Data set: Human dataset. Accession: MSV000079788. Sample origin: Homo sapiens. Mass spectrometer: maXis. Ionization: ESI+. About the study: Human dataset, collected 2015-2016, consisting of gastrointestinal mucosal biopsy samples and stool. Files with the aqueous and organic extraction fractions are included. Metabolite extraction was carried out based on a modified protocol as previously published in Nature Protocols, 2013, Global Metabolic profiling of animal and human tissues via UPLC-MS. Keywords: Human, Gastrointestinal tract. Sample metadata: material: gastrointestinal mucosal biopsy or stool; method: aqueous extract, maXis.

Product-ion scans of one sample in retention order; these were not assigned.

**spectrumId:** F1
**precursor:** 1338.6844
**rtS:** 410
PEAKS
* 102.0566 -> 26
* 110.0720 -> 44
* 120.0814 -> 71
* 129.1016 -> 69
* 136.0753 -> 100
* 138.0557 -> 45
* 141.1039 -> 36
* 168.0689 -> 27
* 189.1254 -> 29
* 200.1038 -> 27
* 201.1214 -> 32
* 204.0864 -> 39
* 216.0905 -> 26
* 284.1270 -> 68
* 624.8230 -> 34
* 631.8262 -> 29
* 656.3541 -> 38
* 657.0891 -> 30
* 657.3586 -> 33
* 677.8713 -> 28
* 684.8655 -> 28
* 685.1214 -> 26
$$$$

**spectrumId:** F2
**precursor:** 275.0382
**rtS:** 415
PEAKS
* 92.0585 -> 24
* 96.9354 -> 19
* 99.9851 -> 22
* 106.0860 -> 63
* 133.9142 -> 22
* 133.9901 -> 21
* 137.9771 -> 23
* 139.0416 -> 19
* 140.1454 -> 25
* 158.9752 -> 73
* 160.9711 -> 81
* 161.0033 -> 21
* 161.0916 -> 19
* 170.9614 -> 22
* 171.0074 -> 23
* 199.0338 -> 20
* 203.9378 -> 22
* 212.0073 -> 23
* 228.2314 -> 25
* 256.2617 -> 100
* 257.2621 -> 33
* 262.9153 -> 20
$$$$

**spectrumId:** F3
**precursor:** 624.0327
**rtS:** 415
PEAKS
* 477.9881 -> 5
* 540.0055 -> 14
* 558.0160 -> 6
* 622.0295 -> 100
$$$$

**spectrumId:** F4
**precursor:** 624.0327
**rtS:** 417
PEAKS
* 477.9888 -> 6
* 540.0057 -> 12
* 558.0159 -> 4
* 622.0299 -> 100
$$$$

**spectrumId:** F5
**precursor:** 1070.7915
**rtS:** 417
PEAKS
* 120.0792 -> 59
* 129.1006 -> 100
* 136.0766 -> 28
* 138.0537 -> 35
* 144.0613 -> 30
* 159.0899 -> 41
* 171.1083 -> 27
* 185.0945 -> 47
* 187.1432 -> 26
* 200.1049 -> 29
* 204.0852 -> 27
* 211.1399 -> 28
* 212.1058 -> 33
* 215.1372 -> 28
* 216.0994 -> 26
* 226.0808 -> 39
* 242.1445 -> 35
* 244.0933 -> 37
* 357.1708 -> 42
* 470.2188 -> 32
* 488.2012 -> 28
* 763.8464 -> 35
$$$$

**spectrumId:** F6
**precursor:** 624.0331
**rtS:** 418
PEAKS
* 477.9899 -> 5
* 540.0045 -> 12
* 558.0151 -> 5
* 622.0295 -> 100
$$$$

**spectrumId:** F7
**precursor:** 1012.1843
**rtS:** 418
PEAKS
* 101.0680 -> 25
* 120.0801 -> 62
* 129.0636 -> 26
* 129.1008 -> 100
* 136.0732 -> 44
* 141.1009 -> 27
* 155.0820 -> 32
* 159.0909 -> 47
* 173.1272 -> 33
* 216.0964 -> 64
* 226.1554 -> 24
* 227.1026 -> 29
* 231.0985 -> 27
* 242.1469 -> 32
* 244.0929 -> 50
* 284.1211 -> 26
* 297.1585 -> 26
* 469.2296 -> 29
* 717.4485 -> 26
* 823.5182 -> 27
* 840.3868 -> 24
* 841.3889 -> 25
$$$$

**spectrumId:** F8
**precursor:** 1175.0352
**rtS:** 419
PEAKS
* 110.0707 -> 31
* 120.0796 -> 77
* 129.1013 -> 100
* 136.0747 -> 56
* 152.0542 -> 32
* 159.0884 -> 35
* 171.1071 -> 45
* 199.1090 -> 34
* 200.0992 -> 34
* 201.1220 -> 49
* 213.0859 -> 42
* 215.1055 -> 31
* 215.1378 -> 33
* 217.1328 -> 53
* 226.1143 -> 31
* 226.1526 -> 32
* 242.1426 -> 33
* 284.1192 -> 32
* 405.1717 -> 33
* 475.1678 -> 40
* 736.6410 -> 38
* 823.4985 -> 33
$$$$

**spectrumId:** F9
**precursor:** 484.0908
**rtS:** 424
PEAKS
* 129.0696 -> 24
* 130.0727 -> 6
* 141.0172 -> 9
* 158.9757 -> 100
* 159.9791 -> 15
* 160.9726 -> 48
* 161.9764 -> 5
* 196.9919 -> 4
* 275.0377 -> 40
* 276.0403 -> 9
* 277.0363 -> 29
* 278.0393 -> 4
$$$$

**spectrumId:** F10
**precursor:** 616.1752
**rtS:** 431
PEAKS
* 129.0615 -> 4
* 129.1003 -> 3
* 141.0156 -> 5
* 185.0894 -> 4
* 222.0938 -> 3
* 229.1918 -> 4
* 257.2283 -> 4
* 369.2249 -> 3
* 383.3277 -> 3
* 384.3359 -> 4
* 401.3430 -> 6
* 402.3431 -> 4
* 498.1476 -> 6
* 499.1533 -> 4
* 540.0054 -> 5
* 543.1467 -> 5
* 555.1761 -> 4
* 557.1631 -> 45
* 558.1661 -> 17
* 559.1680 -> 4
* 614.1758 -> 5
* 616.1755 -> 100
$$$$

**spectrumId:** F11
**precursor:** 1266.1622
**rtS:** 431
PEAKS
* 120.0790 -> 100
* 129.1014 -> 48
* 136.0745 -> 50
* 138.0554 -> 27
* 159.0913 -> 54
* 173.1262 -> 29
* 197.1262 -> 40
* 200.1347 -> 26
* 201.1219 -> 40
* 204.0838 -> 69
* 214.1167 -> 27
* 228.1371 -> 27
* 247.0985 -> 27
* 294.1786 -> 27
* 367.1530 -> 25
* 374.1264 -> 28
* 421.1854 -> 28
* 482.2570 -> 29
* 616.1742 -> 29
* 631.5724 -> 51
* 657.0913 -> 29
* 730.8992 -> 31
$$$$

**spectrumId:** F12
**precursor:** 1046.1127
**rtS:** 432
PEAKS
* 101.0670 -> 42
* 120.0802 -> 100
* 129.1011 -> 82
* 130.0542 -> 23
* 136.0747 -> 64
* 173.1260 -> 31
* 200.1382 -> 29
* 201.1225 -> 35
* 202.1250 -> 27
* 209.0969 -> 24
* 211.1427 -> 23
* 216.0979 -> 34
* 226.1158 -> 26
* 227.1713 -> 30
* 233.1658 -> 23
* 242.1492 -> 23
* 244.0885 -> 51
* 258.1098 -> 23
* 277.1190 -> 34
* 500.2459 -> 23
* 617.1751 -> 29
* 915.7909 -> 26
$$$$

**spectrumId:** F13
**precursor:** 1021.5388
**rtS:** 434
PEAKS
* 120.0801 -> 100
* 129.1011 -> 76
* 136.0746 -> 78
* 157.1320 -> 39
* 171.1116 -> 27
* 183.0750 -> 43
* 183.1477 -> 68
* 195.0255 -> 36
* 204.1327 -> 50
* 223.0184 -> 88
* 242.1469 -> 33
* 244.0919 -> 53
* 313.1845 -> 31
* 315.1276 -> 57
* 326.1700 -> 67
* 336.0674 -> 31
* 433.1558 -> 42
* 454.2270 -> 32
* 704.3638 -> 35
* 794.4050 -> 74
* 795.4050 -> 30
* 907.4884 -> 58
$$$$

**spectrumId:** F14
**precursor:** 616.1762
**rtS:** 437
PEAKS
* 498.1478 -> 4
* 555.1697 -> 3
* 556.1721 -> 2
* 557.1629 -> 41
* 558.1645 -> 15
* 559.1683 -> 2
* 614.1797 -> 5
* 616.1763 -> 100
$$$$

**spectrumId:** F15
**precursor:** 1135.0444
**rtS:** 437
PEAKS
* 120.0791 -> 52
* 129.1006 -> 49
* 136.0750 -> 57
* 183.0765 -> 20
* 183.1479 -> 27
* 204.1327 -> 39
* 211.1426 -> 19
* 221.1289 -> 22
* 223.0190 -> 100
* 244.0926 -> 20
* 313.1860 -> 22
* 315.1268 -> 17
* 326.1698 -> 29
* 336.0667 -> 22
* 433.1613 -> 25
* 454.2339 -> 22
* 525.2634 -> 17
* 794.4035 -> 23
* 907.4844 -> 25
* 1020.5726 -> 28
* 1021.5713 -> 22
* 1091.6069 -> 21
$$$$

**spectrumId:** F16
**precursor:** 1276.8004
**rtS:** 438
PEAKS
* 120.0796 -> 52
* 129.1005 -> 64
* 136.0745 -> 57
* 204.1336 -> 50
* 223.0193 -> 33
* 313.1870 -> 34
* 315.1301 -> 44
* 317.2149 -> 40
* 326.1676 -> 39
* 433.1546 -> 41
* 615.1677 -> 96
* 616.1732 -> 77
* 617.1736 -> 32
* 631.3332 -> 49
* 794.4011 -> 100
* 907.4845 -> 37
* 1020.5671 -> 45
* 1091.6060 -> 60
* 1092.6005 -> 35
* 1204.6884 -> 37
* 1231.3457 -> 36
* 1232.3536 -> 49
$$$$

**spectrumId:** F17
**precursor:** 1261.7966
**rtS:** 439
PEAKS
* 120.0798 -> 45
* 129.1018 -> 47
* 136.0751 -> 32
* 183.1488 -> 35
* 204.1333 -> 88
* 211.1432 -> 30
* 284.1942 -> 29
* 314.1157 -> 47
* 315.1267 -> 46
* 317.2172 -> 30
* 326.1700 -> 100
* 454.2288 -> 57
* 525.2681 -> 46
* 631.3388 -> 45
* 741.3231 -> 54
* 794.4044 -> 71
* 795.4083 -> 34
* 907.4854 -> 60
* 908.4888 -> 31
* 1020.5729 -> 51
* 1021.5707 -> 34
* 1091.6095 -> 59
$$$$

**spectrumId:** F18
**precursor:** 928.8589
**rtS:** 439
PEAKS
* 110.0698 -> 25
* 120.0794 -> 100
* 129.1019 -> 91
* 136.0745 -> 81
* 143.1204 -> 23
* 183.1473 -> 53
* 185.1259 -> 22
* 204.1332 -> 25
* 211.1437 -> 22
* 216.0968 -> 22
* 242.1485 -> 28
* 244.0902 -> 43
* 278.1117 -> 24
* 284.1961 -> 23
* 315.1289 -> 31
* 326.1711 -> 36
* 355.2322 -> 22
* 407.1565 -> 24
* 525.2610 -> 40
* 616.1730 -> 30
* 794.4041 -> 39
* 907.4860 -> 29
$$$$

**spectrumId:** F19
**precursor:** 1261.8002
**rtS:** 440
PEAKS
* 120.0801 -> 37
* 129.1013 -> 44
* 136.0747 -> 35
* 183.1480 -> 35
* 204.1326 -> 75
* 314.1160 -> 64
* 315.1272 -> 43
* 326.1699 -> 100
* 388.2536 -> 28
* 454.2283 -> 66
* 525.2645 -> 44
* 542.2275 -> 29
* 631.3391 -> 62
* 741.3228 -> 51
* 794.4031 -> 90
* 795.4074 -> 28
* 907.4866 -> 63
* 908.4877 -> 49
* 1020.5707 -> 51
* 1021.5698 -> 31
* 1091.6074 -> 42
* 1092.6079 -> 35
$$$$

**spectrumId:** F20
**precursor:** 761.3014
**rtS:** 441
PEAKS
* 110.0705 -> 4
* 120.0796 -> 7
* 129.1001 -> 9
* 136.0759 -> 5
* 159.0897 -> 4
* 299.1378 -> 100
* 300.1413 -> 18
* 301.1420 -> 6
* 475.1689 -> 30
* 476.1747 -> 9
* 583.2567 -> 4
$$$$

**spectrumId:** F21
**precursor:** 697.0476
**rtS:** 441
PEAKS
* 102.0552 -> 47
* 120.0808 -> 71
* 129.1006 -> 53
* 136.0738 -> 52
* 143.0782 -> 47
* 159.0908 -> 40
* 173.0902 -> 38
* 215.1359 -> 41
* 235.1085 -> 45
* 242.1469 -> 83
* 243.1327 -> 87
* 244.1348 -> 47
* 269.1303 -> 38
* 406.2000 -> 46
* 431.2252 -> 53
* 488.2570 -> 100
* 505.2364 -> 38
* 559.2937 -> 90
* 616.1751 -> 54
* 672.3685 -> 66
* 673.3899 -> 43
* 674.3810 -> 41
$$$$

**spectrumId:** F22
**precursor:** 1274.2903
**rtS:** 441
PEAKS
* 120.0782 -> 40
* 129.1013 -> 53
* 136.0739 -> 37
* 171.1126 -> 30
* 204.1331 -> 61
* 314.1158 -> 34
* 315.1245 -> 73
* 326.1703 -> 56
* 327.1744 -> 34
* 388.2543 -> 34
* 454.2277 -> 51
* 475.1719 -> 28
* 615.1721 -> 47
* 616.1745 -> 100
* 617.1745 -> 35
* 741.3250 -> 30
* 794.4002 -> 75
* 795.4073 -> 27
* 907.4834 -> 48
* 908.4855 -> 33
* 1020.5712 -> 55
* 1231.3469 -> 42
$$$$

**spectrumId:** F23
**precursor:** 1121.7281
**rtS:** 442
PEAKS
* 120.0820 -> 73
* 129.1032 -> 54
* 136.0771 -> 69
* 183.1507 -> 53
* 204.1364 -> 57
* 211.1467 -> 30
* 244.0956 -> 50
* 284.1997 -> 33
* 314.1196 -> 62
* 315.1326 -> 45
* 326.1746 -> 100
* 454.2356 -> 49
* 525.2720 -> 35
* 631.3488 -> 31
* 794.4147 -> 80
* 795.4167 -> 30
* 907.5027 -> 44
* 908.5009 -> 30
* 1020.5889 -> 48
* 1021.5882 -> 28
* 1091.6261 -> 45
* 1092.6256 -> 33
$$$$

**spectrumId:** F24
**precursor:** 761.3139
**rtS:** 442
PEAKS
* 120.0818 -> 5
* 129.1034 -> 7
* 136.0761 -> 5
* 299.1419 -> 100
* 300.1463 -> 17
* 301.1468 -> 5
* 313.1585 -> 4
* 475.1773 -> 29
* 476.1802 -> 10
$$$$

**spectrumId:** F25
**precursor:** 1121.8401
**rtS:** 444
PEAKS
* 120.0820 -> 81
* 129.1035 -> 51
* 136.0770 -> 96
* 183.1494 -> 78
* 204.1362 -> 75
* 242.1530 -> 34
* 244.0954 -> 60
* 284.1990 -> 37
* 314.1205 -> 69
* 315.1322 -> 74
* 326.1743 -> 100
* 428.2170 -> 40
* 429.1852 -> 35
* 454.2363 -> 48
* 478.1963 -> 34
* 525.2739 -> 36
* 631.3508 -> 51
* 794.4147 -> 92
* 907.4993 -> 62
* 908.5060 -> 34
* 1020.5897 -> 49
* 1091.6273 -> 39
$$$$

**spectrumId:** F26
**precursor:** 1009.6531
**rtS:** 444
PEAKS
* 120.0818 -> 100
* 129.1035 -> 50
* 136.0767 -> 87
* 173.0763 -> 20
* 183.1507 -> 43
* 204.1359 -> 44
* 217.0655 -> 21
* 221.1317 -> 19
* 242.1527 -> 26
* 244.0949 -> 49
* 284.1990 -> 28
* 314.1195 -> 34
* 315.1330 -> 45
* 326.1752 -> 56
* 428.2206 -> 26
* 454.2357 -> 30
* 478.1978 -> 21
* 525.2740 -> 21
* 631.3495 -> 26
* 794.4151 -> 65
* 795.4156 -> 32
* 907.5009 -> 45
$$$$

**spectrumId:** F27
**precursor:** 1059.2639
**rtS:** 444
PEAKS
* 101.0731 -> 44
* 129.1035 -> 98
* 136.0775 -> 48
* 200.1051 -> 91
* 240.1333 -> 56
* 244.0967 -> 49
* 257.1274 -> 61
* 258.1088 -> 55
* 271.1423 -> 68
* 328.1656 -> 69
* 329.1464 -> 56
* 399.2032 -> 44
* 652.0074 -> 50
* 652.3443 -> 43
* 652.6747 -> 52
* 675.6881 -> 100
* 676.0225 -> 72
* 676.3596 -> 54
* 755.7324 -> 57
* 756.0748 -> 45
* 1013.0363 -> 74
* 1013.5300 -> 50
$$$$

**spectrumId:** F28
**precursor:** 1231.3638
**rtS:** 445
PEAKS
* 120.0827 -> 16
* 129.1045 -> 17
* 143.0798 -> 9
* 155.0778 -> 12
* 173.1298 -> 8
* 183.1530 -> 9
* 200.1018 -> 11
* 204.0884 -> 12
* 216.1379 -> 12
* 366.1402 -> 10
* 369.1782 -> 10
* 499.2783 -> 8
* 571.1862 -> 15
* 572.1904 -> 13
* 613.1752 -> 13
* 615.1774 -> 100
* 616.1790 -> 87
* 617.1877 -> 37
* 632.3601 -> 9
* 645.3734 -> 9
* 1099.0046 -> 9
* 1231.3492 -> 19
$$$$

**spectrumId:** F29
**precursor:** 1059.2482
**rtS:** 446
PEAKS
* 101.0724 -> 51
* 120.0788 -> 54
* 129.1010 -> 100
* 136.0762 -> 49
* 186.1224 -> 46
* 200.1019 -> 78
* 200.1387 -> 51
* 240.0976 -> 43
* 240.1332 -> 43
* 244.0919 -> 66
* 258.1056 -> 50
* 287.1325 -> 44
* 315.1252 -> 44
* 358.1707 -> 53
* 652.0002 -> 43
* 652.3317 -> 46
* 676.0137 -> 63
* 732.0557 -> 44
* 755.3854 -> 59
* 977.4988 -> 45
* 1013.0211 -> 49
* 1013.5240 -> 44
$$$$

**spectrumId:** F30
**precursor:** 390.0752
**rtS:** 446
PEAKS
* 158.9717 -> 6
* 190.0263 -> 9
* 209.0199 -> 14
* 211.0849 -> 7
* 213.1027 -> 6
* 218.0153 -> 15
* 226.1027 -> 8
* 227.1176 -> 6
* 236.0271 -> 7
* 237.0168 -> 8
* 238.0174 -> 7
* 239.1131 -> 6
* 253.0237 -> 10
* 253.1325 -> 9
* 271.1380 -> 7
* 281.0252 -> 8
* 299.1344 -> 13
* 301.0286 -> 100
* 302.0320 -> 21
* 313.1531 -> 29
* 314.1604 -> 10
* 316.9805 -> 6
$$$$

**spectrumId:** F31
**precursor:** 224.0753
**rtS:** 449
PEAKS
* 91.0522 -> 4
* 101.9482 -> 9
* 121.0267 -> 15
* 123.0338 -> 4
* 127.9752 -> 4
* 147.0819 -> 4
* 149.0228 -> 100
* 149.1317 -> 4
* 150.0255 -> 11
* 159.9179 -> 4
$$$$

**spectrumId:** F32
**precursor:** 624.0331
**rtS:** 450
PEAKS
* 477.9885 -> 4
* 540.0049 -> 14
* 558.0141 -> 4
* 622.0292 -> 100
$$$$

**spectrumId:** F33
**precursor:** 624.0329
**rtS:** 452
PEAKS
* 393.9686 -> 5
* 475.9918 -> 4
* 477.9879 -> 7
* 540.0051 -> 15
* 558.0152 -> 6
* 622.0297 -> 100
$$$$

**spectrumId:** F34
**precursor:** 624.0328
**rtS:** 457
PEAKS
* 477.9876 -> 6
* 540.0052 -> 14
* 558.0165 -> 4
* 622.0294 -> 100
$$$$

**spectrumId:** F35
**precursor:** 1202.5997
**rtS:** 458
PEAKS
* 120.0807 -> 70
* 129.1010 -> 100
* 130.0658 -> 67
* 136.0764 -> 74
* 138.0527 -> 70
* 168.0641 -> 28
* 169.0996 -> 27
* 186.0780 -> 44
* 186.1200 -> 28
* 187.0825 -> 29
* 191.0885 -> 34
* 204.0879 -> 60
* 215.1450 -> 37
* 216.0947 -> 40
* 243.1430 -> 27
* 260.1378 -> 28
* 266.1278 -> 30
* 617.1768 -> 44
* 618.2281 -> 28
* 628.3331 -> 33
* 694.3593 -> 28
* 1202.5957 -> 41
$$$$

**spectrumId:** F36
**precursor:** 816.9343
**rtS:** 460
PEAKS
* 102.0556 -> 35
* 110.0698 -> 32
* 120.0793 -> 100
* 129.0626 -> 26
* 129.1001 -> 98
* 130.0644 -> 25
* 136.0748 -> 97
* 155.0781 -> 25
* 159.0912 -> 38
* 167.0791 -> 24
* 171.1108 -> 27
* 185.1307 -> 26
* 186.1261 -> 25
* 187.1420 -> 42
* 197.1274 -> 28
* 200.1023 -> 33
* 201.1212 -> 42
* 203.1217 -> 26
* 245.1314 -> 26
* 302.1310 -> 24
* 315.1752 -> 26
* 360.1891 -> 45
$$$$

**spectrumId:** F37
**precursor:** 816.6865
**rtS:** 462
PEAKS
* 110.0699 -> 27
* 120.0806 -> 67
* 129.1009 -> 100
* 136.0741 -> 74
* 157.1328 -> 28
* 159.0896 -> 80
* 173.1254 -> 24
* 185.1656 -> 25
* 199.1040 -> 26
* 199.1813 -> 26
* 200.1024 -> 24
* 201.1187 -> 27
* 203.0644 -> 24
* 215.1363 -> 24
* 217.1327 -> 26
* 227.1029 -> 24
* 230.1118 -> 23
* 235.1055 -> 29
* 240.1330 -> 29
* 243.1325 -> 41
* 285.1562 -> 22
* 399.2137 -> 29
$$$$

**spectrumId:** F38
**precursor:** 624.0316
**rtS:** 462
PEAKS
* 477.9879 -> 4
* 540.0054 -> 11
* 558.0159 -> 4
* 622.0286 -> 100
$$$$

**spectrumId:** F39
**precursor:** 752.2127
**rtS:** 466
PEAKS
* 102.0543 -> 37
* 110.0703 -> 60
* 120.0791 -> 100
* 129.1013 -> 89
* 130.0651 -> 35
* 136.0775 -> 74
* 157.1324 -> 32
* 159.0899 -> 61
* 169.1342 -> 33
* 173.0899 -> 74
* 186.1229 -> 49
* 201.1205 -> 43
* 215.1364 -> 48
* 217.0852 -> 36
* 249.1250 -> 32
* 252.1366 -> 31
* 297.1508 -> 34
* 300.1633 -> 33
* 302.1403 -> 36
* 469.2310 -> 40
* 712.3755 -> 33
* 718.4041 -> 44
$$$$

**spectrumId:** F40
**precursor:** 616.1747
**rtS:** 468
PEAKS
* 129.1019 -> 3
* 136.0789 -> 2
* 152.0580 -> 2
* 227.1214 -> 2
* 256.9082 -> 2
* 272.0701 -> 2
* 300.1340 -> 2
* 440.3204 -> 2
* 498.1467 -> 3
* 543.1437 -> 2
* 555.1674 -> 3
* 556.1756 -> 2
* 557.1614 -> 38
* 557.2408 -> 2
* 558.1614 -> 10
* 558.2474 -> 2
* 559.1663 -> 7
* 599.1684 -> 2
* 614.1787 -> 9
* 616.1744 -> 100
$$$$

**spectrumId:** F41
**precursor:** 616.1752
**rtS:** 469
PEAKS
* 136.0783 -> 2
* 392.8728 -> 2
* 497.1380 -> 3
* 498.1464 -> 3
* 556.1696 -> 3
* 557.1634 -> 52
* 558.1641 -> 21
* 558.2334 -> 3
* 559.1647 -> 4
* 587.3134 -> 2
* 614.1812 -> 6
* 616.1741 -> 100
$$$$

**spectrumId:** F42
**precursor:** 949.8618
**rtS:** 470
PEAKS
* 110.0720 -> 29
* 120.0797 -> 87
* 121.0248 -> 29
* 126.0544 -> 61
* 129.1013 -> 100
* 136.0742 -> 62
* 138.0538 -> 90
* 159.0901 -> 39
* 168.0643 -> 63
* 186.0770 -> 28
* 201.1194 -> 21
* 204.0845 -> 99
* 213.0850 -> 20
* 216.0964 -> 39
* 233.1625 -> 28
* 234.1048 -> 37
* 242.1437 -> 33
* 274.0917 -> 47
* 280.1348 -> 22
* 284.1579 -> 20
* 366.1375 -> 59
* 720.3927 -> 20
$$$$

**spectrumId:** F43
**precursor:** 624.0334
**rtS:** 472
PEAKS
* 477.9878 -> 5
* 540.0047 -> 12
* 558.0148 -> 5
* 622.0290 -> 100
$$$$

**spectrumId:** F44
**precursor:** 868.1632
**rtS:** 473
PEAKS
* 110.0696 -> 26
* 120.0804 -> 72
* 129.1019 -> 91
* 130.0630 -> 25
* 136.0742 -> 43
* 138.0543 -> 33
* 157.0981 -> 25
* 159.0879 -> 42
* 169.1315 -> 30
* 204.0877 -> 35
* 216.0968 -> 100
* 217.0830 -> 34
* 228.1313 -> 24
* 234.1078 -> 64
* 242.1491 -> 57
* 243.1368 -> 32
* 329.1845 -> 26
* 347.1902 -> 39
* 532.2736 -> 40
* 532.7750 -> 24
* 639.3451 -> 28
* 739.3705 -> 52
$$$$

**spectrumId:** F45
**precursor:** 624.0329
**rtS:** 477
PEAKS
* 477.9876 -> 5
* 540.0057 -> 11
* 558.0165 -> 5
* 622.0291 -> 100
$$$$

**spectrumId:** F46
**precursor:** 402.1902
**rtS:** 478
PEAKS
* 111.0418 -> 26
* 118.9683 -> 24
* 119.0861 -> 24
* 141.0299 -> 35
* 167.0434 -> 66
* 185.0566 -> 40
* 185.0920 -> 100
* 219.0948 -> 30
* 222.1130 -> 24
* 228.0947 -> 43
* 233.1074 -> 30
* 234.1132 -> 24
* 241.1199 -> 69
* 247.9335 -> 25
* 252.1216 -> 40
* 253.1161 -> 43
* 254.1105 -> 24
* 257.1163 -> 37
* 262.1294 -> 32
* 263.1192 -> 38
* 271.1324 -> 57
* 278.1366 -> 34
$$$$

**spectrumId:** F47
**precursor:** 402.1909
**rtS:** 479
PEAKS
* 115.9604 -> 45
* 115.9757 -> 35
* 117.9586 -> 27
* 125.0576 -> 69
* 141.0260 -> 46
* 159.9723 -> 29
* 167.0419 -> 28
* 185.0519 -> 49
* 185.0898 -> 100
* 220.0985 -> 35
* 227.1023 -> 39
* 233.1052 -> 32
* 234.1122 -> 51
* 240.1151 -> 62
* 241.1204 -> 94
* 243.1150 -> 36
* 248.1317 -> 28
* 260.1280 -> 44
* 262.1247 -> 42
* 269.1304 -> 30
* 271.1304 -> 52
* 301.1452 -> 33
$$$$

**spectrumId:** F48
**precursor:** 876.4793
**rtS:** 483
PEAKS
* 120.0802 -> 81
* 129.1014 -> 89
* 136.0746 -> 100
* 159.0910 -> 61
* 169.1351 -> 28
* 185.1619 -> 33
* 187.1424 -> 32
* 197.1274 -> 41
* 200.1367 -> 31
* 212.0986 -> 34
* 213.1586 -> 28
* 228.1322 -> 50
* 229.1253 -> 28
* 243.1323 -> 44
* 257.1213 -> 59
* 265.1143 -> 43
* 328.1975 -> 35
* 356.1899 -> 75
* 450.2482 -> 32
* 485.7674 -> 46
* 486.2669 -> 28
* 544.3179 -> 36
$$$$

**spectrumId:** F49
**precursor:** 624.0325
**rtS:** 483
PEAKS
* 477.9859 -> 5
* 540.0049 -> 13
* 558.0134 -> 4
* 622.0286 -> 100
$$$$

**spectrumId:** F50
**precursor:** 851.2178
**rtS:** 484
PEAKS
* 120.0793 -> 24
* 129.1014 -> 34
* 136.0750 -> 100
* 157.0952 -> 37
* 169.1319 -> 25
* 173.0896 -> 21
* 197.1271 -> 42
* 215.1388 -> 43
* 228.1314 -> 21
* 243.1319 -> 54
* 249.1573 -> 21
* 257.1238 -> 34
* 265.1161 -> 23
* 277.1536 -> 25
* 302.1315 -> 38
* 328.1950 -> 28
* 356.1897 -> 28
* 360.1904 -> 39
* 414.7308 -> 33
* 450.2519 -> 31
* 485.7702 -> 28
* 535.3066 -> 21
$$$$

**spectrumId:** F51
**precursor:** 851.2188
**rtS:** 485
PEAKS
* 120.0794 -> 34
* 129.1016 -> 50
* 136.0756 -> 100
* 197.1279 -> 44
* 215.1366 -> 24
* 228.1331 -> 25
* 243.1327 -> 50
* 249.1590 -> 22
* 257.1232 -> 40
* 265.1140 -> 21
* 285.1537 -> 21
* 293.1113 -> 19
* 302.1349 -> 29
* 328.1934 -> 31
* 360.1890 -> 44
* 414.7346 -> 22
* 415.2174 -> 20
* 450.2502 -> 20
* 450.7477 -> 24
* 485.7687 -> 25
* 486.2671 -> 19
* 715.3754 -> 24
$$$$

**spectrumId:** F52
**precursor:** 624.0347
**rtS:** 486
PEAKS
* 477.9871 -> 6
* 540.0056 -> 13
* 558.0150 -> 5
* 622.0291 -> 100
$$$$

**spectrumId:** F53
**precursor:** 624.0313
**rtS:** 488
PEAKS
* 477.9877 -> 5
* 540.0049 -> 13
* 558.0152 -> 5
* 622.0293 -> 100
$$$$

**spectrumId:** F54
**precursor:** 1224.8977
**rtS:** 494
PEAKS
* 120.0771 -> 34
* 130.0653 -> 31
* 136.0762 -> 41
* 138.0525 -> 24
* 159.0928 -> 26
* 168.0641 -> 23
* 195.1150 -> 25
* 201.1286 -> 23
* 204.0859 -> 100
* 226.1183 -> 29
* 284.1247 -> 23
* 412.1939 -> 21
* 452.7075 -> 19
* 494.3195 -> 62
* 585.2487 -> 20
* 609.2949 -> 26
* 713.3422 -> 20
* 778.3563 -> 23
* 779.4564 -> 22
* 874.4413 -> 20
* 895.4382 -> 19
* 956.5206 -> 19
$$$$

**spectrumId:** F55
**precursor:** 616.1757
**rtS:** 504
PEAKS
* 110.0683 -> 6
* 124.9974 -> 6
* 146.1672 -> 6
* 146.9758 -> 5
* 170.8580 -> 6
* 184.0715 -> 5
* 255.2045 -> 6
* 262.9763 -> 6
* 281.1306 -> 5
* 310.9223 -> 6
* 313.1521 -> 37
* 314.1573 -> 29
* 314.2717 -> 11
* 315.1596 -> 13
* 413.2082 -> 6
* 491.2577 -> 5
* 499.1478 -> 8
* 528.0857 -> 6
* 557.1647 -> 18
* 557.3367 -> 5
* 558.1648 -> 18
* 616.1726 -> 100
$$$$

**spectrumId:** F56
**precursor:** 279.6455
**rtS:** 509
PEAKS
* 91.0564 -> 12
* 104.1060 -> 63
* 112.0120 -> 14
* 112.9901 -> 51
* 118.9200 -> 32
* 124.9991 -> 38
* 135.9233 -> 15
* 136.9313 -> 58
* 147.1133 -> 11
* 154.9402 -> 27
* 162.9455 -> 49
* 166.0604 -> 36
* 180.9563 -> 35
* 184.0728 -> 100
* 185.0766 -> 11
* 192.9551 -> 22
* 198.9649 -> 18
* 210.9632 -> 28
* 222.0170 -> 11
* 226.0137 -> 18
* 240.0296 -> 12
* 240.0969 -> 11
$$$$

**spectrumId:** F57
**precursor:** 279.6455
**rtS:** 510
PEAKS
* 97.9664 -> 9
* 98.9814 -> 11
* 104.1055 -> 30
* 112.9894 -> 30
* 118.9188 -> 60
* 124.9995 -> 33
* 136.9300 -> 45
* 136.9556 -> 9
* 154.9403 -> 20
* 162.9449 -> 66
* 166.0579 -> 11
* 167.0353 -> 13
* 172.9564 -> 15
* 180.9561 -> 21
* 181.0300 -> 15
* 184.0719 -> 100
* 185.0787 -> 12
* 192.9543 -> 11
* 198.9663 -> 19
* 199.9797 -> 10
* 226.0089 -> 12
* 236.9802 -> 11
$$$$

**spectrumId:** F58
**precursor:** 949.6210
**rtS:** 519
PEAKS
* 104.1057 -> 9
* 184.0720 -> 20
* 478.3248 -> 5
* 496.3374 -> 100
* 497.3393 -> 29
$$$$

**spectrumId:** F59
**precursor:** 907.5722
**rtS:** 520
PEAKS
* 104.1074 -> 8
* 120.0782 -> 9
* 129.1004 -> 13
* 136.0726 -> 6
* 155.0060 -> 6
* 183.1158 -> 6
* 184.0700 -> 22
* 216.0637 -> 6
* 257.1986 -> 7
* 313.2709 -> 100
* 314.2739 -> 11
* 387.2040 -> 7
* 393.2340 -> 14
* 436.2781 -> 26
* 437.2805 -> 14
* 454.2298 -> 7
* 454.2909 -> 84
* 455.2896 -> 12
* 496.3365 -> 21
* 497.3402 -> 15
* 620.8242 -> 6
* 677.3352 -> 7
$$$$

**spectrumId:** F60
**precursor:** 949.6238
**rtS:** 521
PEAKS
* 104.1058 -> 7
* 184.0724 -> 22
* 478.3271 -> 6
* 496.3384 -> 100
* 497.3412 -> 27
* 498.3418 -> 4
$$$$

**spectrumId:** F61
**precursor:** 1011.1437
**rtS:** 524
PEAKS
* 104.1063 -> 27
* 184.0711 -> 5
* 459.2457 -> 32
* 460.2497 -> 6
* 496.3369 -> 6
* 518.3191 -> 100
* 519.3226 -> 20
* 520.3330 -> 4
$$$$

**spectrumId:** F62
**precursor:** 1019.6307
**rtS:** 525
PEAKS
* 104.1065 -> 24
* 120.0786 -> 4
* 136.0739 -> 4
* 184.0717 -> 46
* 185.0748 -> 4
* 378.9861 -> 5
* 459.2441 -> 5
* 460.2488 -> 6
* 461.2512 -> 4
* 478.3295 -> 8
* 479.3294 -> 4
* 496.3384 -> 100
* 497.3411 -> 24
* 518.3213 -> 13
* 519.3221 -> 10
* 520.3315 -> 14
* 521.3414 -> 7
* 522.3520 -> 7
* 673.2416 -> 7
* 991.6774 -> 5
* 1016.6586 -> 4
$$$$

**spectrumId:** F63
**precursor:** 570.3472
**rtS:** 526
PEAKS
* 104.1052 -> 22
* 105.1084 -> 4
* 124.9967 -> 10
* 146.9761 -> 7
* 155.0064 -> 5
* 184.0703 -> 100
* 185.0760 -> 8
* 313.2689 -> 36
* 314.2711 -> 5
* 509.2573 -> 14
* 510.2544 -> 7
* 568.3344 -> 5
* 570.3470 -> 16
$$$$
